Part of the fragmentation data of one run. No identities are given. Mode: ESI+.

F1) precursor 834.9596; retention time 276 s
ions = [(136.0758, 86), (169.1340, 29), (181.0982, 44), (197.1293, 25), (229.1553, 78), (275.1024, 23), (292.1308, 100), (421.1723, 68), (624.8784, 37), (834.9605, 50)]

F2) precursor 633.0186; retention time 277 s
ions = [(86.0972, 22), (133.0609, 71), (136.0759, 100), (169.1336, 26), (181.0971, 52), (183.1494, 18), (197.1297, 25), (246.1446, 33), (292.1295, 64), (421.1720, 30)]

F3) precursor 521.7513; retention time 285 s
ions = [(311.1570, 21), (334.1601, 43), (334.6615, 15), (375.6795, 100), (376.1798, 50), (389.6770, 35), (390.1787, 17), (398.6805, 21), (448.2174, 17), (521.7491, 26)]

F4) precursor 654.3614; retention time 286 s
ions = [(166.0867, 19), (199.1084, 40), (227.1031, 100), (265.1556, 26), (326.1724, 32), (335.7063, 19), (491.2508, 28), (502.3155, 18), (573.3516, 77), (574.3538, 25)]

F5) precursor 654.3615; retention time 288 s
ions = [(166.0866, 22), (199.1087, 45), (227.1031, 100), (265.1546, 25), (326.1719, 29), (335.7068, 21), (491.2513, 29), (545.3558, 21), (573.3524, 65), (574.3563, 23)]

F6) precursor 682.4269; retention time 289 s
ions = [(86.0978, 38), (183.1496, 50), (185.1654, 98), (211.1437, 34), (213.1601, 46), (231.1708, 100), (404.7283, 36), (510.8029, 80), (511.3045, 44), (567.3444, 39)]

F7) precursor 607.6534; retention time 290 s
ions = [(119.0489, 9), (136.0761, 100), (137.0802, 12), (147.0427, 7), (169.1329, 6), (181.0996, 21), (292.1298, 23), (293.1256, 6), (358.1952, 7), (602.3230, 7)]

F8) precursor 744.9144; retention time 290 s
ions = [(169.1339, 97), (170.1387, 15), (197.1303, 20), (229.1551, 100), (230.1569, 16), (338.1345, 68), (409.2085, 51), (410.2093, 14), (437.2043, 58), (438.2036, 18)]

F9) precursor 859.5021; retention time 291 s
ions = [(169.1336, 56), (197.1288, 42), (230.1135, 52), (258.1090, 72), (441.3081, 41), (730.9525, 57), (731.4549, 45), (850.4985, 40), (850.9990, 42), (859.5047, 100)]

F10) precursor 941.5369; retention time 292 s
ions = [(136.0759, 24), (181.0976, 15), (292.1296, 49), (421.1724, 42), (441.3077, 19), (730.3770, 15), (730.9527, 18), (731.4543, 14), (825.9536, 12), (941.5372, 100)]

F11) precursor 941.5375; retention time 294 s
ions = [(136.0760, 38), (181.0975, 24), (292.1295, 62), (421.1724, 50), (441.3077, 22), (730.3774, 18), (730.9530, 21), (731.4542, 18), (825.9537, 14), (941.5374, 100)]

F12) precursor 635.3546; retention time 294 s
ions = [(136.0757, 100), (137.0795, 10), (147.0450, 5), (169.1341, 11), (181.0976, 37), (197.1301, 6), (231.1710, 6), (275.1020, 8), (292.1295, 28), (421.1718, 6)]

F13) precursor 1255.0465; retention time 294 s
ions = [(292.1299, 23), (421.1721, 26), (441.3084, 13), (730.3778, 10), (730.9527, 12), (731.4539, 10), (941.0355, 100), (941.5370, 100), (942.0385, 58), (942.5398, 23)]

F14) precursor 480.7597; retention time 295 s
ions = [(86.0969, 8), (91.0557, 8), (136.0758, 100), (137.0789, 8), (147.0449, 10), (169.1333, 10), (181.0975, 29), (292.1288, 21), (421.1693, 9), (457.7297, 14)]

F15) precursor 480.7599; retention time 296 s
ions = [(119.0484, 9), (136.0759, 100), (155.0802, 9), (169.1343, 17), (181.0964, 26), (275.1014, 10), (292.1279, 21), (421.1723, 8), (457.7379, 9), (458.2337, 11)]

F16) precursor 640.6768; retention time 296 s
ions = [(86.0974, 7), (119.0495, 8), (136.0757, 100), (137.0785, 6), (147.0452, 8), (169.1355, 8), (181.0975, 21), (264.1360, 5), (275.1046, 6), (292.1278, 18)]

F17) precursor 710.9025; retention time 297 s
ions = [(166.0869, 15), (199.1076, 32), (227.1032, 100), (265.1553, 24), (326.1718, 41), (392.2472, 23), (491.2505, 44), (615.3983, 20), (686.4347, 60), (687.4382, 26)]

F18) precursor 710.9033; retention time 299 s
ions = [(166.0869, 17), (199.1085, 41), (227.1028, 100), (265.1542, 23), (326.1709, 36), (392.2479, 18), (491.2506, 35), (615.3994, 19), (686.4341, 54), (687.4373, 22)]

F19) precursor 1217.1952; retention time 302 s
ions = [(441.3094, 72), (730.9515, 81), (731.4536, 75), (957.8741, 64), (995.2383, 67), (1135.2936, 100), (1135.6267, 94), (1135.9624, 67), (1151.6930, 80), (1217.1931, 71)]

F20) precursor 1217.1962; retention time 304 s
ions = [(441.3072, 78), (730.9546, 100), (731.4550, 86), (957.5427, 67), (957.8783, 51), (995.2382, 56), (1135.2932, 89), (1135.6294, 98), (1135.9601, 64), (1151.6938, 92)]

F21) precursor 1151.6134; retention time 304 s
ions = [(326.1719, 26), (346.2131, 24), (417.2501, 24), (491.2509, 81), (492.2541, 21), (661.3708, 30), (735.3715, 100), (736.3744, 42), (806.4091, 27), (1151.6145, 86)]

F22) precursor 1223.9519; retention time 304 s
ions = [(441.3077, 71), (730.9536, 80), (731.4547, 63), (966.8855, 66), (967.2197, 58), (1144.6356, 100), (1144.9709, 94), (1145.3014, 57), (1151.6935, 77), (1223.9536, 68)]

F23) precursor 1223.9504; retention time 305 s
ions = [(441.3087, 89), (730.9528, 88), (731.4540, 79), (966.8857, 77), (967.2184, 63), (1004.5798, 67), (1144.6346, 89), (1144.9702, 100), (1145.3042, 73), (1151.6965, 92)]

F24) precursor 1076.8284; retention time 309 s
ions = [(280.1648, 19), (298.1743, 28), (323.1704, 41), (382.2085, 16), (392.1965, 31), (410.2034, 23), (491.2595, 22), (527.2800, 24), (640.3681, 100), (641.3710, 37)]

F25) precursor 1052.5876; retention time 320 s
ions = [(120.0824, 24), (227.1041, 67), (245.1306, 23), (326.1722, 56), (471.2299, 24), (491.2515, 100), (492.2538, 30), (735.3716, 66), (736.3715, 27), (806.4085, 43)]

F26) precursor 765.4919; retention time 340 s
ions = [(120.0811, 14), (233.1651, 44), (261.1593, 100), (262.1632, 17), (374.2446, 59), (375.2469, 15), (408.2269, 9), (493.3178, 9), (521.3137, 17), (522.3137, 8)]

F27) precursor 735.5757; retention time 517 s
ions = [(184.0740, 33), (376.3234, 3), (379.2824, 100), (380.2865, 23), (381.2597, 6), (382.2622, 2), (732.5463, 2)]

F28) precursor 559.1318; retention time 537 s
ions = [(223.0632, 17), (224.0645, 8), (225.0423, 7), (287.0080, 11), (299.0666, 7), (301.0616, 10), (357.0745, 7), (358.0671, 11), (395.2732, 8), (559.1326, 100)]

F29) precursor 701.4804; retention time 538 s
ions = [(184.0731, 29), (395.2739, 5), (701.4799, 100)]

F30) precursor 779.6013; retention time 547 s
ions = [(184.0729, 7), (197.9621, 10), (381.2985, 15), (382.3026, 3), (403.2129, 3), (421.2930, 100), (422.2954, 24), (423.2985, 4), (504.3509, 2), (506.3535, 3)]

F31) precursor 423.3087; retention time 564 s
ions = [(170.1546, 6), (173.1558, 5), (229.1802, 28), (230.1852, 7), (247.1232, 6), (257.2117, 4), (265.1300, 5), (423.3080, 100)]

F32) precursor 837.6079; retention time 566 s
ions = [(299.2235, 5), (321.2031, 3), (327.2517, 5), (349.2345, 3), (423.3078, 27), (424.3124, 8), (435.3087, 5), (437.2882, 100), (438.2919, 24), (439.2957, 4)]

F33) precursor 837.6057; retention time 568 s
ions = [(146.9815, 14), (184.0728, 35), (423.3086, 53), (424.3125, 11), (435.3098, 21), (437.2884, 100), (438.2904, 23), (653.5485, 14), (777.5317, 11), (837.6054, 11)]

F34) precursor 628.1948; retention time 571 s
ions = [(223.0630, 41), (225.0461, 23), (285.0106, 29), (299.0625, 42), (300.0612, 15), (355.0690, 100), (356.0713, 25), (357.0683, 20), (359.0270, 21), (371.1028, 19)]

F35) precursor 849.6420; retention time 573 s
ions = [(184.0753, 2), (423.3087, 45), (424.3126, 12), (425.3163, 2), (449.3248, 100), (450.3279, 27), (451.3314, 4)]

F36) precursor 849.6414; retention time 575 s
ions = [(184.0729, 23), (207.9977, 4), (421.2293, 7), (423.3090, 35), (424.3141, 11), (437.3249, 6), (449.3265, 100), (450.3272, 33), (451.3208, 5)]

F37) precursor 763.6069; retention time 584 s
ions = [(164.0081, 2), (184.0745, 100), (185.0765, 17), (186.0756, 5), (393.2988, 45), (394.3023, 8), (625.5185, 3), (760.5799, 5), (761.5825, 5)]

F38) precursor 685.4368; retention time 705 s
ions = [(685.4366, 100)]

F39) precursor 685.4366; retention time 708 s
ions = [(685.4368, 100)]

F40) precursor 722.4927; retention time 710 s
ions = [(495.2704, 9), (496.2705, 3), (551.3265, 16), (552.3365, 4), (607.3937, 19), (608.3892, 7), (663.4603, 12), (664.4607, 5), (685.4370, 100), (686.4439, 27)]

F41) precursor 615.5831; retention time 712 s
ions = [(613.4313, 3), (615.5817, 100)]

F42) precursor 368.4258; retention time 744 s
ions = [(324.3239, 13), (325.3295, 5), (368.4259, 100)]

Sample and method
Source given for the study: food metagenome
MS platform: maXis
Preparation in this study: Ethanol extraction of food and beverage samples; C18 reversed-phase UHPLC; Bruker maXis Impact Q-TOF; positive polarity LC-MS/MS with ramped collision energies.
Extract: ethanol
Method: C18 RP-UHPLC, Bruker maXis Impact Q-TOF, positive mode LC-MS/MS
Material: food and beverage
Data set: Global Foodomics dataset 3500
Accession: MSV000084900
